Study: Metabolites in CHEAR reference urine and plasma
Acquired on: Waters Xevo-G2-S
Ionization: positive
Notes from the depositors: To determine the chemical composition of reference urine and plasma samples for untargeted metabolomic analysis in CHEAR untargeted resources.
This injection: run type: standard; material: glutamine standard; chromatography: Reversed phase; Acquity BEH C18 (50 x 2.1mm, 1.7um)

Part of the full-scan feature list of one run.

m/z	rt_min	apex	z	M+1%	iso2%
499.098	6.13	6.1e2	-	-	-
311.999	6.13	5.4e2	-	-	-
156.971	6.13	4.9e2	-	-	-
505.073	6.15	1.5e3	-	-	-
204.059	6.15	1.4e3	-	-	-
517.071	6.15	1.3e3	-	-	-
493.042	6.15	1.3e3	-	-	-
128.066	6.15	1.3e3	-	-	-
493.064	6.15	1.2e3	-	-	-
519.041	6.15	1.0e3	-	-	-
491.069	6.15	9.4e2	-	-	-
576.063	6.15	9.1e2	-	-	-
138.994	6.15	8.8e2	-	-	-
286.880	6.15	8.4e2	-	-	-
407.063	6.15	7.3e2	-	-	-
576.037	6.15	7.1e2	-	-	-
204.049	6.15	7.1e2	-	-	-
520.059	6.15	7.1e2	-	-	-
507.077	6.15	6.7e2	-	-	-
407.051	6.15	6.2e2	-	-	-
236.074	6.15	4.9e2	-	-	-
574.001	6.15	4.7e2	-	-	-
148.978	6.15	4.4e2	-	-	-
521.064	6.16	1.5e3	-	-	-
296.050	6.16	1.1e3	-	-	-
564.112	6.16	9.4e2	-	-	-
408.067	6.16	8.8e2	-	-	-
159.972	6.16	6.0e2	-	-	-
515.076	6.16	5.9e2	-	-	-
577.057	6.16	5.8e2	-	-	-
186.535	6.16	5.8e2	-	-	-
390.037	6.16	5.2e2	-	-	-
102.011	6.16	5.0e2	-	-	-
530.004	6.18	1.4e3	-	-	-
186.967	6.18	1.4e3	-	-	-
81.520	6.18	8.0e2	-	-	-
269.989	6.18	8.0e2	-	-	-
268.956	6.18	7.5e2	-	-	-
422.082	6.18	6.6e2	-	-	-
156.965	6.18	6.3e2	-	-	-
290.039	6.18	6.1e2	-	-	-
207.062	6.18	5.8e2	-	-	-
271.991	6.18	4.7e2	-	-	-
99.514	6.20	1.0e3	-	-	-
258.884	6.20	8.6e2	-	-	-
423.076	6.20	8.3e2	-	-	-
102.019	6.20	7.6e2	-	-	-
577.035	6.20	6.2e2	-	-	-
103.955	6.20	4.0e2	-	-	-
111.038	6.20	3.8e2	-	-	-
123.046	6.20	3.8e2	-	-	-
264.936	6.20	3.4e2	-	-	-
329.998	6.22	1.2e3	-	-	-
284.911	6.22	1.2e3	-	-	-
285.962	6.22	1.1e3	-	-	-
187.097	6.22	9.5e2	-	-	-
266.945	6.22	8.6e2	-	-	-
423.095	6.22	8.4e2	-	-	-
556.964	6.22	6.1e2	-	-	-
259.033	6.22	5.1e2	-	-	-
166.059	6.22	4.4e2	-	-	-
146.059	6.22	4.2e2	-	-	-
279.056	6.22	2.9e2	-	-	-
273.005	6.24	1.5e3	-	-	-
556.022	6.24	1.5e3	-	-	-
254.076	6.24	1.0e3	-	-	-
560.073	6.24	6.7e2	-	-	-
556.143	6.24	6.6e2	-	-	-
425.089	6.24	6.3e2	-	-	-
558.002	6.24	4.9e2	-	-	-
331.983	6.24	4.4e2	-	-	-
560.050	6.25	1.5e3	-	-	-
406.029	6.25	1.3e3	-	-	-
90.526	6.25	1.3e3	-	-	-
289.287	6.25	9.7e2	-	-	-
372.067	6.25	7.2e2	-	-	-
529.018	6.25	6.9e2	-	-	-
510.020	6.25	6.5e2	-	-	-
203.515	6.25	6.3e2	-	-	-
114.974	6.25	5.2e2	-	-	-
560.025	6.25	5.0e2	-	-	-
1133.529	6.25	3.6e2	-	-	-
295.120	6.27	1.4e3	-	-	-
421.220	6.27	1.4e3	-	-	-
416.153	6.27	9.9e2	-	-	-
424.015	6.27	9.6e2	-	-	-
1113.529	6.27	9.3e2	-	-	-
501.121	6.27	9.2e2	-	-	-
308.012	6.27	7.1e2	-	-	-
406.041	6.27	5.7e2	-	-	-
142.986	6.27	5.1e2	-	-	-
91.054	6.29	1.4e3	-	-	-
281.125	6.29	1.0e3	-	-	-
461.205	6.29	9.8e2	-	-	-
443.178	6.29	8.3e2	-	-	-
118.067	6.29	8.1e2	-	-	-
331.998	6.29	4.5e2	-	-	-
188.103	6.29	3.6e2	-	-	-
425.988	6.30	1.4e3	-	-	-
236.071	6.30	1.2e3	-	-	-
182.992	6.30	1.2e3	-	-	-
178.131	6.30	6.3e2	-	-	-
158.007	6.30	5.8e2	-	-	-
109.523	6.30	5.3e2	-	-	-
174.093	6.30	4.5e2	-	-	-
251.059	6.32	1.1e3	-	-	-
168.073	6.32	9.6e2	-	-	-
111.040	6.32	6.8e2	-	-	-
286.875	6.32	4.5e2	-	-	-
513.995	6.32	4.0e2	-	-	-
288.929	6.32	3.2e2	-	-	-
135.990	6.34	8.4e2	-	-	-
501.094	6.34	7.2e2	-	-	-
556.986	6.34	6.8e2	-	-	-
186.541	6.34	6.7e2	-	-	-
217.108	6.34	5.5e2	-	-	-
349.182	6.34	4.5e2	-	-	-
537.045	6.34	3.9e2	-	-	-
251.064	6.36	1.2e3	-	-	-
236.929	6.36	1.1e3	-	-	-
155.065	6.36	9.2e2	-	-	-
137.969	6.36	7.3e2	-	-	-
390.080	6.36	7.0e2	-	-	-
143.974	6.36	6.1e2	-	-	-
138.994	6.36	5.9e2	-	-	-
258.897	6.36	4.6e2	-	-	-
166.991	6.36	4.2e2	-	-	-
539.040	6.36	4.1e2	-	-	-
499.090	6.36	3.6e2	-	-	-
555.999	6.36	3.6e2	-	-	-
170.097	6.38	1.5e3	-	-	-
234.058	6.38	1.5e3	-	-	-
111.521	6.38	8.4e2	-	-	-
167.072	6.38	7.6e2	-	-	-
258.880	6.38	7.3e2	-	-	-
125.962	6.38	6.7e2	-	-	-
286.903	6.38	5.5e2	-	-	-
225.898	6.38	4.5e2	-	-	-
487.111	6.38	4.5e2	-	-	-
569.019	6.38	4.5e2	-	-	-
274.261	6.38	3.9e2	-	-	-
176.953	6.39	1.5e3	-	-	-
274.032	6.39	1.3e3	-	-	-
155.074	6.39	9.2e2	-	-	-
509.975	6.39	5.7e2	-	-	-
173.107	6.39	3.6e2	-	-	-
350.985	6.41	1.3e3	-	-	-
501.115	6.41	1.1e3	-	-	-
372.061	6.41	1.1e3	-	-	-
284.903	6.41	8.1e2	-	-	-
128.059	6.41	5.1e2	-	-	-
514.120	6.43	1.1e3	-	-	-
372.078	6.43	9.5e2	-	-	-
281.143	6.43	8.8e2	-	-	-
195.517	6.43	6.6e2	-	-	-
173.080	6.43	6.3e2	-	-	-
303.883	6.43	6.1e2	-	-	-
454.172	6.44	1.4e3	-	-	-
332.021	6.44	9.4e2	-	-	-
175.030	6.44	7.5e2	-	-	-
102.008	6.44	5.1e2	-	-	-
599.095	6.44	4.8e2	-	-	-
107.063	6.44	3.8e2	-	-	-
159.961	6.46	8.2e2	-	-	-
284.919	6.46	6.3e2	-	-	-
527.985	6.46	5.9e2	-	-	-
288.922	6.46	5.6e2	-	-	-
382.311	6.46	5.2e2	-	-	-
196.526	6.46	5.2e2	-	-	-
166.981	6.46	4.7e2	-	-	-
274.022	6.46	4.6e2	-	-	-
275.061	6.46	4.5e2	-	-	-
186.983	6.48	1.1e3	-	-	-
132.532	6.48	8.9e2	-	-	-
372.050	6.48	5.8e2	-	-	-
579.264	6.48	4.5e2	-	-	-
173.121	6.50	6.9e2	-	-	-
96.961	6.50	5.9e2	-	-	-
114.971	6.50	5.7e2	-	-	-
138.986	6.50	5.1e2	-	-	-
261.135	6.50	5.1e2	-	-	-
172.947	6.50	4.8e2	-	-	-
268.055	6.50	3.7e2	-	-	-
268.016	6.50	3.6e2	-	-	-
174.096	6.50	3.5e2	-	-	-
178.951	6.50	3.5e2	-	-	-
140.049	6.50	3.5e2	-	-	-
390.041	6.52	1.3e3	1	24	-
90.526	6.52	1.2e3	-	-	-
257.005	6.52	1.2e3	-	-	-
511.995	6.52	7.9e2	-	-	-
111.525	6.52	7.2e2	-	-	-
275.054	6.52	6.3e2	-	-	-
133.070	6.52	6.0e2	-	-	-
100.511	6.52	5.6e2	-	-	-
312.005	6.52	5.6e2	-	-	-
102.533	6.52	5.5e2	-	-	-
502.122	6.52	5.1e2	-	-	-
172.980	6.52	4.2e2	-	-	-
90.509	6.52	4.2e2	-	-	-
397.184	6.52	3.9e2	-	-	-
251.081	6.52	3.2e2	-	-	-
487.100	6.52	3.2e2	-	-	-
194.022	6.52	2.8e2	-	-	-
585.244	6.53	1.4e3	1	33	-
286.881	6.53	1.2e3	-	-	-
236.944	6.53	1.1e3	-	-	-
555.081	6.53	1.0e3	-	-	-
156.074	6.53	6.9e2	-	-	-
182.963	6.53	6.4e2	-	-	-
227.084	6.53	6.3e2	-	-	-
186.531	6.53	5.9e2	-	-	-
1133.529	6.53	4.6e2	-	-	-
165.989	6.53	3.7e2	-	-	-
332.026	6.55	1.2e3	-	-	-
159.967	6.55	9.0e2	-	-	-
258.883	6.55	7.8e2	-	-	-
472.060	6.55	6.3e2	-	-	-
499.096	6.55	5.6e2	-	-	-
557.202	6.55	5.1e2	-	-	-
155.069	6.55	5.1e2	-	-	-
501.078	6.55	4.6e2	-	-	-
137.956	6.55	4.2e2	-	-	-
503.112	6.55	3.4e2	-	-	-
511.003	6.55	3.1e2	-	-	-
99.512	6.57	1.5e3	-	-	-
171.151	6.57	1.3e3	-	-	-
90.524	6.57	1.2e3	-	-	-
557.222	6.57	6.9e2	-	-	-
186.989	6.57	5.6e2	-	-	-
130.970	6.57	5.3e2	-	-	-
579.277	6.57	5.3e2	-	-	-
236.034	6.57	4.5e2	-	-	-
569.064	6.57	3.0e2	-	-	-
296.851	6.57	2.8e2	-	-	-
555.040	6.58	1.2e3	-	-	-
195.518	6.58	9.6e2	-	-	-
458.067	6.58	9.6e2	-	-	-
125.965	6.58	7.5e2	-	-	-
168.018	6.58	5.6e2	-	-	-
109.519	6.58	4.6e2	-	-	-
195.118	6.58	3.7e2	-	-	-
461.242	6.60	1.1e3	-	-	-
255.001	6.60	9.2e2	-	-	-
556.172	6.60	8.4e2	-	-	-
103.954	6.60	6.4e2	-	-	-
172.080	6.60	6.0e2	-	-	-
188.108	6.60	5.8e2	-	-	-
108.067	6.60	5.5e2	-	-	-
245.132	6.60	4.6e2	-	-	-
388.043	6.60	3.5e2	-	-	-
288.006	6.60	3.0e2	-	-	-
350.992	6.62	1.5e3	-	-	-
286.041	6.62	1.4e3	-	-	-
280.100	6.62	1.4e3	-	-	-
133.063	6.62	1.2e3	-	-	-
436.050	6.62	1.1e3	-	-	-
132.529	6.62	8.0e2	-	-	-
390.088	6.62	5.2e2	-	-	-
558.066	6.62	4.1e2	-	-	-
303.887	6.62	4.1e2	-	-	-
266.080	6.62	4.0e2	-	-	-
92.036	6.62	3.5e2	-	-	-
1112.449	6.62	3.3e2	-	-	-
110.008	6.62	2.7e2	-	-	-
257.013	6.64	1.5e3	-	-	-
186.537	6.64	1.3e3	-	-	-
217.097	6.64	1.1e3	-	-	-
146.058	6.64	5.8e2	-	-	-
184.026	6.64	5.1e2	-	-	-
100.506	6.64	5.1e2	-	-	-
288.909	6.64	4.7e2	-	-	-
438.039	6.64	3.8e2	-	-	-
349.184	6.64	3.7e2	-	-	-
512.016	6.64	3.3e2	-	-	-
257.027	6.66	1.3e3	-	-	-
102.535	6.66	1.1e3	-	-	-
173.115	6.66	9.5e2	-	-	-
97.991	6.66	9.4e2	-	-	-
81.520	6.66	8.8e2	-	-	-
140.962	6.66	7.8e2	-	-	-
109.523	6.66	6.8e2	-	-	-
181.986	6.66	6.1e2	-	-	-
579.267	6.66	6.0e2	-	-	-
269.971	6.66	4.5e2	-	-	-
305.162	6.66	3.5e2	-	-	-
273.164	6.66	3.1e2	-	-	-
238.937	6.66	2.6e2	-	-	-
274.027	6.67	1.2e3	-	-	-
1113.540	6.67	1.1e3	-	-	-
156.083	6.67	1.0e3	-	-	-
1113.596	6.67	8.7e2	-	-	-
195.543	6.67	7.4e2	-	-	-
1112.480	6.67	7.3e2	-	-	-
556.046	6.67	6.8e2	-	-	-
252.001	6.67	4.7e2	-	-	-
251.063	6.69	1.4e3	-	-	-
184.038	6.69	1.0e3	-	-	-
158.095	6.69	7.0e2	-	-	-
392.029	6.69	5.8e2	-	-	-
350.965	6.69	5.4e2	-	-	-
621.214	6.69	4.3e2	-	-	-
196.522	6.71	7.7e2	-	-	-
254.079	6.71	7.3e2	-	-	-
296.014	6.71	6.7e2	-	-	-
252.014	6.71	5.5e2	-	-	-
111.515	6.71	4.6e2	-	-	-
140.070	6.71	3.2e2	-	-	-
286.880	6.72	1.0e3	-	-	-
286.903	6.72	9.4e2	-	-	-
556.163	6.72	8.2e2	-	-	-
181.990	6.72	4.9e2	-	-	-
459.419	6.72	4.2e2	-	-	-
102.008	6.72	4.1e2	-	-	-
390.034	6.74	1.3e3	-	-	-
456.058	6.74	1.0e3	-	-	-
138.991	6.74	9.5e2	-	-	-
102.532	6.74	9.5e2	-	-	-
557.215	6.74	8.3e2	-	-	-
288.923	6.74	7.0e2	-	-	-
102.021	6.74	6.7e2	-	-	-
458.394	6.74	5.3e2	-	-	-
158.098	6.74	5.3e2	-	-	-
107.063	6.74	4.8e2	-	-	-
312.000	6.74	4.4e2	-	-	-
184.958	6.74	4.4e2	-	-	-
125.958	6.74	4.1e2	-	-	-
175.021	6.74	4.0e2	-	-	-
96.962	6.74	4.0e2	-	-	-
201.113	6.74	3.5e2	-	-	-
149.081	6.74	3.0e2	-	-	-
127.054	6.74	3.0e2	-	-	-
437.185	6.74	3.0e2	-	-	-
132.533	6.76	1.1e3	-	-	-
255.941	6.76	7.1e2	-	-	-
168.013	6.76	5.9e2	-	-	-
111.037	6.76	4.4e2	-	-	-
111.537	6.76	3.7e2	-	-	-
258.903	6.76	3.2e2	-	-	-
124.088	6.76	3.1e2	-	-	-
156.993	6.76	2.8e2	-	-	-
556.122	6.76	2.5e2	-	-	-
350.984	6.78	1.3e3	-	-	-
142.991	6.78	8.3e2	-	-	-
243.920	6.78	6.4e2	-	-	-
229.140	6.78	5.5e2	-	-	-
196.528	6.78	5.4e2	-	-	-
1113.498	6.78	5.1e2	-	-	-
154.988	6.78	4.0e2	-	-	-
557.190	6.78	3.2e2	-	-	-
600.234	6.78	3.1e2	-	-	-
191.056	6.80	9.6e2	-	-	-
386.123	6.80	8.3e2	-	-	-
155.074	6.80	8.0e2	-	-	-
243.925	6.80	7.3e2	-	-	-
556.144	6.80	5.7e2	-	-	-
250.188	6.80	5.5e2	-	-	-
280.114	6.80	5.5e2	-	-	-
158.006	6.80	5.3e2	-	-	-
499.103	6.80	4.2e2	-	-	-
268.059	6.80	3.8e2	-	-	-
350.990	6.81	1.3e3	-	-	-
194.109	6.81	1.2e3	-	-	-
280.095	6.81	1.2e3	-	-	-
558.258	6.81	9.1e2	-	-	-
284.921	6.81	7.9e2	-	-	-
301.074	6.81	6.0e2	-	-	-
282.918	6.81	5.4e2	-	-	-
90.509	6.81	4.8e2	-	-	-
199.180	6.81	4.1e2	-	-	-
367.249	6.83	1.4e3	-	-	-
171.148	6.83	1.2e3	-	-	-
111.520	6.83	8.9e2	-	-	-
108.071	6.83	4.1e2	-	-	-
90.529	6.85	1.1e3	-	-	-
111.003	6.85	9.3e2	-	-	-
245.137	6.85	7.8e2	-	-	-
286.894	6.85	6.3e2	-	-	-
392.038	6.85	6.1e2	-	-	-
113.016	6.85	6.1e2	-	-	-
312.007	6.85	5.1e2	-	-	-
236.039	6.85	4.1e2	-	-	-
123.049	6.85	4.0e2	-	-	-
305.153	6.85	3.9e2	-	-	-
288.918	6.85	3.8e2	-	-	-
280.100	6.86	1.3e3	-	-	-
111.524	6.86	1.1e3	-	-	-
502.121	6.86	7.1e2	-	-	-
184.033	6.86	6.9e2	-	-	-
105.955	6.86	5.4e2	-	-	-
121.967	6.86	4.8e2	-	-	-
112.519	6.86	4.8e2	-	-	-
114.973	6.86	3.5e2	-	-	-
140.993	6.88	1.5e3	-	-	-
252.037	6.88	1.5e3	-	-	-
81.522	6.88	8.2e2	-	-	-
268.067	6.88	7.5e2	-	-	-
217.106	6.88	7.0e2	-	-	-
159.972	6.88	6.7e2	-	-	-
108.067	6.88	5.3e2	-	-	-
